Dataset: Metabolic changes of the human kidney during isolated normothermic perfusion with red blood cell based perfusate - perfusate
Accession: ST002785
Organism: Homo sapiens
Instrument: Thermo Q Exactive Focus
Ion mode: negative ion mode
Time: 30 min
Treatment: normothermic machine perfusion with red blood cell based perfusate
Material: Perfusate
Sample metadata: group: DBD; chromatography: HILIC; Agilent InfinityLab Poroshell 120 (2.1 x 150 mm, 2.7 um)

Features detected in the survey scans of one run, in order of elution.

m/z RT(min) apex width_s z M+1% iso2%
101.981 0.87 5.5e4 65 - - -
178.963 0.89 3.3e4 63 - - -
141.924 0.99 6.9e4 48 - - -
100.985 0.99 6.2e4 64 - - -
140.986 1.02 5.5e4 66 - - -
246.950 1.04 5.6e4 3 - - -
433.141 1.04 4.3e4 3 1 30 -
157.976 1.04 3.5e4 50 - - -
200.020 1.04 5.9e4 4 - - -
96.986 1.06 8.6e4 36 - - -
134.973 1.08 9.4e4 64 - - -
206.942 1.09 2.8e5 72 - - -
293.179 1.09 1.3e5 5 1 16 -
271.064 1.09 6.0e4 4 - - -
279.163 1.09 4.7e4 4 - - -
125.900 1.10 3.2e4 7 - - -
151.040 1.11 1.4e5 5 1 11 -
358.057 1.11 1.1e5 4 - - -
309.174 1.11 1.0e5 4 1 13 -
272.073 1.11 4.0e4 5 - - -
373.005 1.11 3.6e4 4 - - -
206.929 1.13 7.4e4 4 - - -
188.986 1.13 5.5e4 4 - - -
353.200 1.13 4.8e4 4 - - -
208.926 1.13 4.3e4 4 - - -
183.005 1.14 5.0e4 5 - - -
452.008 1.15 1.5e5 4 1 17 16
221.082 1.15 5.5e4 4 - - -
182.009 1.17 1.6e5 4 - - -
172.991 1.17 1.0e5 3 - - -
250.145 1.17 7.6e4 26 1 16 -
369.174 1.19 5.6e4 4 - - -
374.053 1.20 4.1e4 3 - - -
155.874 1.21 2.0e5 4 - - -
157.872 1.21 1.0e5 4 - - -
283.110 1.21 7.8e4 3 - - -
179.918 1.22 3.3e4 5 - - -
332.084 1.23 4.9e4 66 - - -
695.310 1.23 2.6e5 18 1 40 9
238.077 1.23 2.0e5 5 2 23 -
344.037 1.23 3.5e4 59 - - -
176.983 1.24 1.2e5 68 - - -
253.090 1.24 3.9e4 3 - - -
214.047 1.24 3.9e4 57 - - -
215.122 1.25 1.1e5 3 - - -
181.134 1.25 4.8e4 3 - - -
91.022 1.25 7.9e4 3 - - -
447.082 1.25 3.4e4 11 - - -
387.097 1.28 8.3e4 5 1 27 -
388.155 1.28 4.7e4 5 - - -
368.081 1.28 4.1e4 63 - - -
167.044 1.28 3.9e4 4 - - -
274.039 1.29 1.9e5 3 - - -
91.022 1.29 1.9e5 6 - - -
179.056 1.29 3.6e4 13 - - -
262.091 1.30 4.4e4 6 - - -
373.099 1.30 3.8e4 3 - - -
327.163 1.30 3.4e4 3 - - -
367.212 1.31 1.5e5 4 1 23 -
194.082 1.31 4.7e4 5 - - -
433.066 1.31 3.2e4 5 - - -
239.085 1.32 2.0e5 4 1 12 -
270.098 1.32 4.7e4 3 - - -
234.096 1.32 4.7e4 4 - - -
452.072 1.32 4.0e4 3 - - -
154.947 1.32 3.6e4 67 - - -
299.080 1.32 1.4e5 4 - - -
255.117 1.33 2.4e5 4 1 14 -
141.011 1.35 1.5e5 11 - - -
251.092 1.35 1.2e5 4 - - -
152.986 1.35 4.6e4 3 - - -
192.066 1.35 1.8e5 12 1 12 -
179.071 1.36 8.6e4 14 - - -
229.101 1.36 6.8e4 4 - - -
143.008 1.36 5.5e4 10 - - -
255.081 1.36 5.0e4 4 - - -
185.996 1.36 4.2e4 9 - - -
378.052 1.36 3.7e4 4 - - -
182.988 1.36 3.8e4 5 - - -
139.016 1.36 3.4e4 47 - - -
127.001 1.37 6.9e4 66 - - -
153.103 1.37 3.8e4 6 - - -
130.957 1.38 4.0e4 59 - - -
158.061 1.38 2.9e5 10 - - -
181.992 1.38 7.8e4 3 - - -
149.097 1.40 8.4e4 9 - - -
250.054 1.40 2.5e5 3 1 14 -
221.104 1.40 2.1e5 72 - - -
259.028 1.40 1.2e5 13 - - -
299.201 1.40 7.9e4 7 - - -
445.200 1.40 3.8e4 3 - - -
151.043 1.40 3.5e4 2 - - -
332.267 1.41 4.4e4 4 - - -
227.130 1.41 3.5e4 13 - - -
333.279 1.41 3.2e4 2 - - -
226.061 1.42 1.4e5 5 - - -
227.059 1.42 1.0e5 8 - - -
96.986 1.43 8.3e4 22 - - -
211.046 1.43 7.7e4 5 - - -
146.025 1.43 1.5e5 8 - - -
